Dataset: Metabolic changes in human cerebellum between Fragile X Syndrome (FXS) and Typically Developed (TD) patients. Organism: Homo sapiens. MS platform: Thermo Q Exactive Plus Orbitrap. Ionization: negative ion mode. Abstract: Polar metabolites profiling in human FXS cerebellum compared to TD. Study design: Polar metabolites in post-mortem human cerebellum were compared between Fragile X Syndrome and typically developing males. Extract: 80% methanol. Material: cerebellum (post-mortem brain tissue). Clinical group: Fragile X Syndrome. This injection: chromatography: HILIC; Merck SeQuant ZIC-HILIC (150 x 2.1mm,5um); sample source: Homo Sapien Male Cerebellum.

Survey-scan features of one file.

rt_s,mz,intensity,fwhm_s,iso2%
504,116.923,3.5e4,9,-
504,204.976,3.4e4,16,-
504,107.043,3.0e4,10,-
504,108.019,2.8e4,7,-
504,173.045,2.5e4,16,-
504,116.932,2.4e4,12,-
504,242.151,2.0e4,15,-
504,138.019,1.9e4,9,-
504,214.071,1.8e4,6,-
505,132.056,1.1e5,25,-
505,147.029,2.7e4,7,-
505,216.023,2.2e4,6,-
505,285.073,2.1e4,13,-
507,404.105,5.6e4,12,-
507,338.795,2.1e4,23,-
508,341.109,1.4e5,18,3
508,161.913,1.2e5,35,-
508,156.920,4.2e4,18,-
508,153.027,3.0e4,15,-
508,168.910,2.5e4,16,-
508,132.899,2.3e4,32,-
508,340.796,2.4e4,22,-
510,76.969,8.1e4,134,-
510,151.039,2.7e4,73,-
510,337.797,2.3e4,17,-
510,182.864,1.8e4,10,-
511,95.979,4.9e4,137,-
511,200.895,4.0e4,19,-
511,190.858,3.2e4,18,-
511,116.932,2.8e4,9,-
511,183.102,2.2e4,18,-
511,256.846,2.1e4,18,-
511,302.022,2.1e4,10,-
511,194.876,2.0e4,16,-
511,256.862,1.9e4,11,-
511,244.906,1.9e4,10,-
511,190.848,1.8e4,13,-
513,204.913,5.3e4,16,-
513,144.066,4.2e4,19,-
513,210.038,4.0e4,12,-
513,122.966,3.8e4,18,-
513,240.888,3.3e4,11,-
513,216.869,2.6e4,16,-
513,214.898,2.3e4,15,-
513,182.854,2.2e4,12,-
514,234.839,3.5e4,21,-
514,168.102,3.5e4,28,-
514,74.992,3.5e4,28,-
514,166.957,2.8e4,15,-
514,138.940,2.5e4,13,-
514,170.045,2.4e4,13,-
514,188.939,2.4e4,13,-
514,144.915,2.2e4,10,-
514,152.071,2.1e4,7,-
514,170.081,2.0e4,12,-
514,220.887,2.0e4,10,-
516,104.034,1.8e5,6,-
516,162.959,4.0e4,7,-
516,254.078,3.8e4,10,-
516,175.986,3.6e4,9,-
516,160.948,3.5e4,25,-
516,206.046,3.4e4,19,-
516,137.035,3.3e4,84,-
516,95.984,3.1e4,48,-
516,186.078,2.8e4,13,-
516,172.957,1.8e4,12,-
516,228.932,1.9e4,13,-
517,138.909,4.7e4,19,-
517,111.055,2.2e4,12,-
517,196.909,1.8e4,18,-
518,242.873,9.1e4,42,-
518,192.911,6.1e4,26,-
518,189.012,6.0e4,6,-
518,201.906,4.3e4,20,-
518,116.931,3.6e4,9,-
518,107.049,2.8e4,98,-
518,172.105,2.5e4,23,-
518,133.051,1.9e4,9,-
519,237.871,1.4e5,45,-
519,236.870,8.6e4,71,-
519,231.060,2.5e4,5,-
520,238.870,1.5e5,165,-
520,239.871,9.5e4,25,-
520,116.923,3.3e4,9,-
520,161.056,2.4e4,15,-
521,234.872,1.4e5,44,-
521,74.023,1.3e5,10,-
521,287.982,9.9e4,19,-
521,208.020,8.1e4,13,-
521,236.030,6.5e4,12,-
521,196.903,5.2e4,23,-
521,272.884,3.8e4,11,-
521,285.948,3.7e4,9,-
521,200.056,3.6e4,9,-
521,159.970,3.3e4,7,-
521,141.959,2.7e4,9,-
521,302.073,2.6e4,9,-
521,459.046,2.5e4,9,-
521,106.917,2.2e4,13,-
521,175.062,2.1e4,7,-
